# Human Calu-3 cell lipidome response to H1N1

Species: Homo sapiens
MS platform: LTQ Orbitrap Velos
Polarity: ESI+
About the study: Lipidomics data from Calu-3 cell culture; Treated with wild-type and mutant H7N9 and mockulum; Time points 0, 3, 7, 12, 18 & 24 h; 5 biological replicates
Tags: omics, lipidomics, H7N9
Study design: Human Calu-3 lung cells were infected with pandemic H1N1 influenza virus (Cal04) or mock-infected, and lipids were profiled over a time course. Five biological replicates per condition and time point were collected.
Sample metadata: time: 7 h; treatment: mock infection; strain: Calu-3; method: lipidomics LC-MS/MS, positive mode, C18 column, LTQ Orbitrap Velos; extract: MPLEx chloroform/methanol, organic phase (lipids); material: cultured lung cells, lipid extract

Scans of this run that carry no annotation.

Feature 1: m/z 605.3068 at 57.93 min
[121.0997, 4] [147.1150, 4] [159.0783, 11] [193.0385, 9] [197.1299, 4] [213.1609, 12] [215.1401, 27] [223.0488, 28] [225.0645, 4] [241.0591, 9] [243.1711, 11] [271.2021, 57] [279.1108, 100] [281.1265, 4] [297.1212, 15] [335.1729, 40] [343.0815, 10] [361.0919, 7] [417.1536, 4] [493.1840, 6] [549.2454, 4] [605.3071, 36]

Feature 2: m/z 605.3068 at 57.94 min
[135.1368, 6] [153.1508, 4] [163.0791, 8] [175.1167, 4] [177.1491, 6] [178.1967, 3] [247.1808, 4] [248.7568, 4] [263.2581, 10] [265.2163, 100] [266.2372, 6] [267.2975, 19] [279.2068, 9] [339.2366, 7] [341.2718, 10] [342.2618, 9] [437.3523, 6] [529.6847, 3] [530.6855, 9] [548.7341, 12] [550.3072, 4] [593.3041, 5]

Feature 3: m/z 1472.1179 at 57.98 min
[674.9877, 11] [721.8105, 93] [722.7087, 81] [723.7033, 24] [724.7006, 100] [735.7870, 36] [736.6625, 85] [737.7082, 17] [747.5919, 40] [748.4966, 20] [749.5277, 55] [750.8600, 33] [763.6555, 86] [765.6862, 16] [770.7134, 40] [808.9658, 20] [931.6394, 47] [933.1265, 24] [934.0068, 13] [1188.0322, 27] [1438.9258, 15] [1469.2019, 12]

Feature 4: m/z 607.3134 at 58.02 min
[223.0485, 7] [224.0519, 6] [241.0596, 4] [242.0632, 4] [272.2060, 2] [279.1108, 32] [280.1142, 42] [281.1165, 21] [297.1215, 6] [298.1247, 6] [299.1271, 4] [335.1719, 3] [336.1765, 6] [337.1794, 5] [343.0823, 2] [344.0854, 5] [345.0874, 3] [363.0965, 3] [494.1894, 3] [495.1880, 7] [551.2499, 4] [607.3131, 100]

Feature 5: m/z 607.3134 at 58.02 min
[215.1236, 7] [223.0204, 10] [223.9853, 7] [241.1233, 12] [242.0400, 10] [243.1039, 10] [271.2377, 19] [272.1856, 30] [273.1860, 20] [279.0839, 30] [280.0746, 38] [281.0568, 22] [297.1869, 10] [298.1569, 15] [299.1480, 8] [335.1418, 41] [336.1617, 77] [337.1533, 58] [494.2223, 19] [495.2463, 35] [550.3049, 24] [551.2704, 100]

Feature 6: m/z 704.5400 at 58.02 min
[95.0844, 5] [97.1000, 4] [109.0997, 3] [111.1157, 2] [121.0998, 4] [135.1147, 2] [136.1176, 2] [184.0709, 52] [185.0753, 3] [266.2542, 3] [266.2804, 7] [267.2848, 7] [268.2896, 3] [313.2701, 4] [314.2729, 7] [315.2752, 3] [339.2849, 58] [340.2883, 100] [341.2915, 65] [364.2567, 10] [365.2601, 13] [366.2627, 9]

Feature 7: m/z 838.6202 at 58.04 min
[184.0401, 100] [186.1092, 10] [199.0826, 6] [447.4529, 10] [465.4451, 15] [538.8267, 18] [564.9692, 8] [566.1608, 24] [600.4105, 10] [607.8460, 4] [638.6616, 11] [670.0203, 6] [697.5533, 16] [715.5607, 36] [747.4822, 9] [779.6901, 10] [782.5133, 11] [820.6641, 8]

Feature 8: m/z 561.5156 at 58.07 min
[91.0530, 5] [93.0688, 28] [95.0844, 59] [97.0638, 33] [97.1000, 26] [107.0843, 26] [109.0999, 42] [111.0791, 5] [111.1157, 12] [121.0997, 51] [123.1153, 16] [135.1150, 38] [137.1303, 7] [139.1096, 3] [149.1307, 12] [151.1474, 3] [163.1460, 5] [265.2489, 6] [279.2646, 100] [393.4476, 3] [543.5047, 4] [561.5186, 10]

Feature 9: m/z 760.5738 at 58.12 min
[184.0432, 100] [198.1684, 5] [400.0882, 3] [619.6335, 2]

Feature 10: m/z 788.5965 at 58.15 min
[183.9897, 100] [185.1133, 17] [186.1139, 13] [464.2021, 4] [490.1776, 3] [491.4533, 3] [504.3712, 3] [550.4755, 3] [603.6688, 10] [665.6954, 3] [770.4862, 4] [774.3724, 8]

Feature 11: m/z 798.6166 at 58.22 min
[120.9647, 3] [124.9982, 3] [164.0062, 5] [184.0708, 100] [185.0744, 22] [186.0752, 10] [487.2170, 3] [657.5125, 7] [755.4902, 6]

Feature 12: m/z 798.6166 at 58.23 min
[183.9814, 93] [185.0030, 21] [186.0181, 12] [414.3750, 6] [505.4456, 4] [591.6385, 3] [613.6303, 2] [656.4175, 2] [657.6371, 30] [675.5513, 10] [711.5306, 3] [738.7429, 3] [739.6758, 6] [755.5337, 100] [756.4969, 3] [780.6848, 3]

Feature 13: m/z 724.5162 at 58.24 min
[95.0845, 6] [97.0638, 5] [97.1001, 5] [109.0998, 6] [120.9646, 40] [121.0998, 7] [135.1153, 7] [145.9957, 7] [149.1303, 4] [164.0062, 46] [176.9903, 3] [184.0709, 100] [185.0744, 40] [186.0752, 36] [187.0787, 7] [279.2647, 23] [386.2374, 4] [417.2322, 5] [441.2320, 16] [561.5160, 11] [583.4971, 11] [681.4730, 30]

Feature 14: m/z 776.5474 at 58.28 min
[91.0530, 7] [93.0684, 3] [105.0683, 4] [107.0838, 3] [119.0839, 4] [127.1509, 2] [147.1152, 3] [155.0821, 2] [184.0704, 100] [185.0743, 24] [186.0747, 18] [294.3110, 14] [342.3837, 2] [352.7181, 2] [356.9973, 2] [358.9159, 2] [383.0932, 2] [385.2682, 42] [392.2860, 8] [621.8388, 2] [708.6638, 3] [734.6066, 2]

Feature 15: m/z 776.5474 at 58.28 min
[184.1200, 5] [385.2908, 30] [392.3700, 100] [591.6447, 4] [635.8340, 3] [733.7048, 10] [758.6687, 30]

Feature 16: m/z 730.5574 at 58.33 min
[95.0849, 3] [184.0708, 79] [265.2495, 2] [293.2993, 4] [294.3043, 2] [339.2849, 63] [340.2883, 100] [341.2915, 57] [390.2722, 11] [391.2752, 15] [392.2780, 10] [730.5639, 2]

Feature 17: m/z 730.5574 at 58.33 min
[183.9413, 46] [319.2115, 57] [339.2893, 100] [462.9450, 47] [599.3746, 9] [633.9697, 44] [655.3247, 15]

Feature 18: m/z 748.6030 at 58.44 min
[184.0043, 100] [184.9895, 29] [186.0605, 12]

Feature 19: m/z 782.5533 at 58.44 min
[184.1318, 24] [355.3047, 3] [393.3237, 2] [599.5765, 28] [640.6717, 3] [641.6562, 48] [723.5603, 100] [760.8495, 3] [764.4905, 4]

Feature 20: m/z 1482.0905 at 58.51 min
[720.6395, 53] [721.6365, 41] [732.7112, 5] [734.6583, 100] [735.7155, 56] [746.6194, 68] [747.7382, 85] [748.7740, 31] [749.7104, 14] [760.7513, 34] [761.7883, 46] [762.7021, 10] [775.8090, 7] [819.7079, 5] [903.8252, 5] [918.8295, 13] [929.9442, 7] [931.0481, 8] [943.9132, 6] [944.6621, 15] [1422.2595, 8] [1423.2040, 7]

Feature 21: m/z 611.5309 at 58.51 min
[91.0533, 28] [93.0687, 33] [95.0844, 53] [97.0638, 29] [97.0999, 22] [105.0686, 18] [107.0843, 24] [109.0999, 35] [111.1152, 10] [117.0684, 10] [119.0841, 26] [121.0995, 39] [131.0839, 14] [133.0999, 16] [135.1147, 24] [203.1766, 10] [283.2592, 25] [284.2620, 24] [285.2181, 14] [307.2951, 100] [356.0630, 10] [611.5286, 44]

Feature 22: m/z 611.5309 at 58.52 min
[203.2335, 6] [267.3035, 6] [269.3373, 12] [271.2382, 4] [279.3058, 4] [283.2915, 4] [284.3533, 4] [285.2239, 17] [287.3042, 5] [289.2657, 7] [305.2634, 9] [307.3019, 100] [325.3435, 4] [355.2205, 4] [421.3950, 3] [453.4722, 7] [509.6181, 4] [519.5600, 18] [537.5797, 10] [557.6091, 3] [575.6559, 4] [593.5781, 26]

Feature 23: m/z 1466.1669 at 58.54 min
[718.6646, 4] [719.7852, 6] [720.6547, 89] [721.6181, 4] [734.6429, 15] [745.7113, 2] [746.6846, 100] [747.6677, 7] [760.6766, 13] [903.6333, 9] [929.7399, 7] [1407.2480, 6]

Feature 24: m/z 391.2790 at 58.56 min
[292.3048, 6] [294.2770, 100]

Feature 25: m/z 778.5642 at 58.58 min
[91.0531, 13] [93.0688, 11] [95.0844, 12] [105.0684, 9] [107.0844, 9] [109.0998, 7] [119.0841, 9] [121.0998, 10] [131.0836, 7] [133.0993, 10] [135.1149, 8] [184.0706, 15] [203.1764, 7] [294.3121, 15] [320.3266, 8] [361.2696, 26] [387.2844, 100] [389.2998, 45] [390.2726, 8] [392.2869, 23] [415.3147, 10] [418.3027, 13]

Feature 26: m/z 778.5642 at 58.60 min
[361.2447, 14] [364.2282, 9] [387.2672, 37] [389.2655, 14] [390.2728, 46] [392.2869, 100] [393.3159, 7] [415.4037, 6] [418.3013, 55] [464.3758, 3] [465.3063, 3] [490.4748, 4] [637.5347, 82] [638.1808, 4] [749.5913, 3] [760.5804, 46]

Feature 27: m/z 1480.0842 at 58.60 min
[392.2764, 9] [720.7110, 34] [721.6552, 12] [728.6586, 15] [729.7183, 14] [734.0620, 11] [734.6725, 88] [735.6102, 23] [746.6282, 100] [747.7436, 29] [748.7571, 19] [752.5840, 33] [753.6313, 25] [760.6135, 43] [761.5811, 15] [762.7783, 5] [774.6885, 6] [917.7114, 7] [929.8130, 8] [943.7474, 8] [1421.1572, 6] [1422.2720, 6]

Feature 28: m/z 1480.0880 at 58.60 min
[718.5333, 3] [720.6244, 27] [721.5490, 11] [732.6780, 29] [733.6240, 22] [734.6580, 56] [735.8269, 6] [746.6620, 100] [747.7491, 31] [748.6970, 9] [759.7896, 5] [760.6909, 32] [761.5778, 3] [762.6241, 3] [773.7047, 3] [774.8085, 5] [831.8208, 3] [915.8622, 3] [916.5985, 3] [917.8400, 4] [1420.1049, 5] [1421.1934, 10]

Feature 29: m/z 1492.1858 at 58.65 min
[720.6073, 12] [744.6538, 2] [745.6931, 3] [746.6777, 100] [747.7330, 7] [760.6792, 14] [772.6862, 10] [929.7729, 8] [1433.2664, 3]

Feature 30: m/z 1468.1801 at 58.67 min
[720.7410, 60] [721.7438, 53] [722.6458, 14] [723.6753, 3] [734.6263, 13] [735.7239, 11] [746.6278, 70] [747.7010, 100] [748.6992, 14] [760.5177, 3] [761.7371, 11] [806.8594, 2] [904.0106, 6] [904.8127, 10] [929.9155, 6] [930.7811, 9] [931.7966, 2] [1407.9294, 10] [1408.9167, 5]

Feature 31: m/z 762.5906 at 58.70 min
[184.1213, 100] [185.1125, 6] [294.3553, 3] [295.3665, 16] [524.6439, 7] [552.6477, 7] [754.7837, 2]

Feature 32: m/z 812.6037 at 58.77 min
[184.0374, 100] [289.0305, 6] [382.1157, 2] [487.3343, 2] [524.4709, 3] [547.8337, 4] [605.7291, 4] [607.5392, 4] [627.5887, 21] [714.8088, 4] [752.6169, 8] [753.6350, 42] [755.7206, 3] [794.7490, 6]

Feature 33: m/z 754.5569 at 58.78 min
[91.0532, 19] [93.0688, 15] [95.0844, 20] [105.0686, 14] [107.0842, 13] [117.0684, 10] [119.0841, 27] [121.0996, 18] [129.0531, 18] [131.0836, 14] [133.0995, 19] [203.1767, 21] [204.1802, 17] [294.3120, 21] [295.3149, 26] [361.2694, 57] [362.2723, 100] [363.2755, 57] [365.3003, 18] [392.2876, 27] [393.2908, 40] [394.2934, 20]

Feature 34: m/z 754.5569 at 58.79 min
[229.1154, 7] [313.2832, 4] [361.2813, 45] [362.2722, 38] [363.3448, 7] [364.4026, 8] [365.6773, 7] [392.3077, 89] [393.4118, 100] [394.3982, 27] [485.3630, 8] [613.4570, 13] [623.2271, 5] [638.2791, 4] [650.9581, 4] [655.7211, 7] [694.8500, 13] [695.5793, 15] [710.6287, 9] [711.6138, 8] [735.6899, 88] [736.6860, 8]

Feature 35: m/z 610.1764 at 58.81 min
[147.0638, 5] [149.0430, 53] [167.0533, 9] [221.0815, 59] [225.0398, 7] [239.0918, 22] [266.9958, 21] [268.9750, 4] [281.0477, 38] [283.2590, 4] [285.0062, 100] [299.0579, 42] [326.9622, 5] [339.0347, 3] [344.9722, 17] [355.0655, 67] [359.0241, 3] [400.9794, 32] [415.0318, 5] [418.9897, 15]

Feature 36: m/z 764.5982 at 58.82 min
[184.0514, 49] [185.0664, 12] [186.0966, 4] [236.2205, 3] [264.3156, 45] [295.2900, 8] [296.3673, 12] [380.4360, 2] [401.2701, 7] [444.4389, 3] [459.2884, 6] [500.1395, 4] [584.7175, 100] [586.7229, 14] [602.6434, 41] [604.1697, 4] [720.5004, 3] [748.5958, 7] [758.0540, 3]

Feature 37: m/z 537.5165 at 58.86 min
[95.0845, 97] [97.1000, 33] [109.0999, 65] [123.1154, 22] [125.9334, 4] [137.1305, 10] [148.1285, 5] [149.0436, 11] [220.2526, 5] [239.2337, 9] [254.2473, 7] [257.2423, 6] [281.2926, 15] [282.0481, 11] [282.2754, 100] [295.1284, 6] [297.2750, 20] [299.0538, 8] [378.2034, 5] [431.1676, 6] [456.8483, 6] [494.7347, 5]

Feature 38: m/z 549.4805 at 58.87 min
[93.0688, 6] [95.0844, 56] [97.1001, 23] [107.0842, 5] [109.0999, 36] [111.1155, 12] [121.0997, 22] [123.1153, 23] [135.1150, 21] [137.1307, 12] [149.1305, 10] [151.1462, 4] [163.1461, 4] [211.2023, 7] [219.2077, 6] [237.2180, 12] [239.2334, 9] [247.2382, 4] [264.2650, 36] [265.2675, 18] [282.2755, 6] [549.4804, 100]

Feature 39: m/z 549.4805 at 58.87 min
[136.9482, 26] [165.1205, 42] [211.1907, 42] [218.7819, 18] [239.1420, 96] [285.2895, 52] [297.1931, 30] [313.2771, 100] [416.8800, 25] [493.4145, 48] [519.3905, 47] [531.6433, 81]

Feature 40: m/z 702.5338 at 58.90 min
[339.2727, 29] [364.2562, 100] [390.1913, 2] [392.2970, 9] [503.3058, 2] [684.5240, 20] [685.5787, 3]

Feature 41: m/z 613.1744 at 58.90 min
[149.0430, 34] [221.0815, 38] [222.0820, 27] [223.0778, 22] [239.0922, 15] [281.0479, 15] [282.0482, 15] [283.0448, 16] [285.0064, 29] [286.0064, 28] [287.0032, 32] [288.0037, 17] [299.0580, 14] [300.0585, 18] [301.0552, 17] [355.0659, 42] [356.0665, 85] [357.0635, 93] [358.0637, 100] [402.9778, 14] [403.9774, 18] [418.0300, 13]

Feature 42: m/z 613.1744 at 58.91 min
[221.0588, 4] [222.0920, 5] [223.0442, 3] [269.1395, 4] [281.0378, 4] [282.0264, 5] [283.0642, 5] [284.1636, 3] [355.0878, 39] [356.1058, 76] [357.0856, 90] [358.0941, 100] [372.1139, 4] [373.1135, 6] [374.1049, 6] [580.1552, 13] [596.1855, 9]

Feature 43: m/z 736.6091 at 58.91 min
[146.9798, 5] [184.0709, 100] [185.0745, 24] [186.0751, 11] [294.3119, 5] [295.3152, 6] [590.5505, 3]

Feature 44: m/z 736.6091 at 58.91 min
[184.0357, 4] [185.1754, 3] [186.0373, 2] [295.3261, 24] [432.7036, 7] [589.4795, 10] [590.7555, 43] [611.6750, 13] [612.7107, 100]

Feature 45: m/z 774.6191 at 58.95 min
[184.0128, 100] [185.0223, 27] [186.0492, 9] [414.3683, 3] [481.3542, 2] [633.6346, 7] [651.6288, 3] [731.5416, 30]

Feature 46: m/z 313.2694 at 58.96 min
[95.0844, 11] [97.1001, 4] [103.0742, 2] [109.0999, 8] [111.1154, 1] [117.0893, 1] [123.1154, 4] [125.1311, 1] [137.1307, 2] [151.1461, 1] [173.1512, 1] [221.2234, 1] [239.2337, 4] [257.2442, 12] [313.2698, 100]

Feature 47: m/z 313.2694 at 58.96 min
[81.0947, 18] [89.0804, 2] [95.1304, 25] [109.1492, 21] [111.1337, 9] [123.1216, 20] [137.1161, 16] [139.1542, 7] [159.1784, 3] [165.2115, 8] [221.2521, 11] [239.2306, 84] [257.2463, 100]

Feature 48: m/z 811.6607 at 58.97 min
[184.0789, 46] [628.6503, 16] [751.8029, 15] [752.6484, 100] [793.7418, 7]

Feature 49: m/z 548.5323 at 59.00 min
[252.2653, 13] [264.2650, 100] [282.2753, 20] [284.2911, 2]

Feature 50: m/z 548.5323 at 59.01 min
[121.1585, 8] [147.0087, 9] [149.1020, 10] [211.1707, 7] [237.2784, 37] [265.2673, 12] [267.2667, 7] [321.2622, 4] [383.7837, 5] [530.5628, 100] [531.4470, 6]

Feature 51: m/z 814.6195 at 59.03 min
[183.9632, 100] [367.1453, 2] [472.2215, 2] [550.5048, 6] [691.6378, 6] [755.5530, 11] [771.7716, 2] [780.7780, 3] [785.2363, 4] [796.7991, 3]

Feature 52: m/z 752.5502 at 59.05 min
[361.2714, 26] [364.2796, 4] [392.2771, 100] [392.8785, 3] [611.5816, 2] [734.5675, 14]

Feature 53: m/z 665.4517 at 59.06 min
[184.0699, 4] [439.1966, 3] [440.2006, 15] [441.2046, 16] [495.2581, 13] [496.2625, 69] [497.2652, 100] [551.3122, 2] [552.3231, 24] [553.3264, 52] [609.3879, 10]

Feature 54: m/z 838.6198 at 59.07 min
[184.1490, 100] [198.1460, 2] [506.4438, 6] [512.3091, 9] [546.3530, 3] [551.3706, 17] [552.3181, 3] [600.5424, 8] [653.9609, 4] [655.5208, 3] [658.6716, 88] [676.7660, 47] [715.6698, 3] [727.6826, 6] [740.5577, 4] [802.9812, 8] [819.7538, 2] [820.9382, 7]

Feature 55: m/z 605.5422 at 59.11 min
[93.0689, 14] [95.0846, 100] [97.1002, 50] [107.0844, 13] [109.1000, 69] [111.0792, 3] [111.1157, 26] [121.0998, 41] [123.1155, 33] [125.1311, 4] [135.1152, 40] [137.1309, 14] [149.1307, 19] [151.1464, 8] [153.1255, 5] [163.1462, 7] [165.1619, 8] [247.2390, 15] [265.2495, 28] [267.2652, 11] [279.1111, 4] [605.5429, 90]

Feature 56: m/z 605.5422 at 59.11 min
[135.0345, 5] [137.0463, 4] [149.1142, 5] [151.0951, 5] [153.0490, 4] [163.0756, 3] [165.1350, 5] [179.1881, 2] [247.1743, 18] [249.2589, 6] [265.2082, 100] [266.2324, 5] [267.2258, 34] [285.3120, 3] [303.3553, 2] [321.2678, 21] [323.2128, 5] [325.3336, 3] [341.3073, 2] [531.5870, 19] [532.5742, 2] [549.5342, 4]

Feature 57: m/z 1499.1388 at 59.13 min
[392.3346, 6] [605.6348, 39] [606.5693, 10] [607.6593, 4] [613.5632, 71] [704.4971, 4] [718.8021, 4] [737.6626, 4] [746.6976, 44] [747.6287, 3] [752.6926, 14] [753.7168, 16] [754.6388, 100] [981.3516, 2] [996.8278, 7] [999.0060, 4] [1050.8044, 2] [1139.3402, 3]

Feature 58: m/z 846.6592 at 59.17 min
[184.0604, 15] [464.4417, 3] [662.9369, 5] [663.8613, 4] [705.6855, 11] [786.7418, 25] [787.7015, 100]

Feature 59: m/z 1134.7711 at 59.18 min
[391.1584, 15] [447.4518, 46] [530.2072, 34] [550.4739, 37] [629.6479, 16] [648.8302, 27] [681.8211, 14] [716.4792, 25] [737.6924, 18] [740.3132, 74] [847.5676, 32] [852.3059, 23] [1073.7122, 45] [1109.7046, 11] [1116.7898, 100]

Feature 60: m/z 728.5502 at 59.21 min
[93.0687, 3] [95.0844, 10] [97.1001, 4] [107.0843, 3] [109.0999, 7] [121.0997, 5] [123.1154, 4] [133.0996, 2] [135.1150, 4] [147.1149, 3] [161.1305, 3] [263.2333, 3] [266.2805, 3] [273.2541, 3] [292.2961, 4] [294.3120, 8] [337.2695, 100] [339.2848, 47] [364.2568, 6] [365.3004, 29] [390.2723, 7] [392.2874, 17]
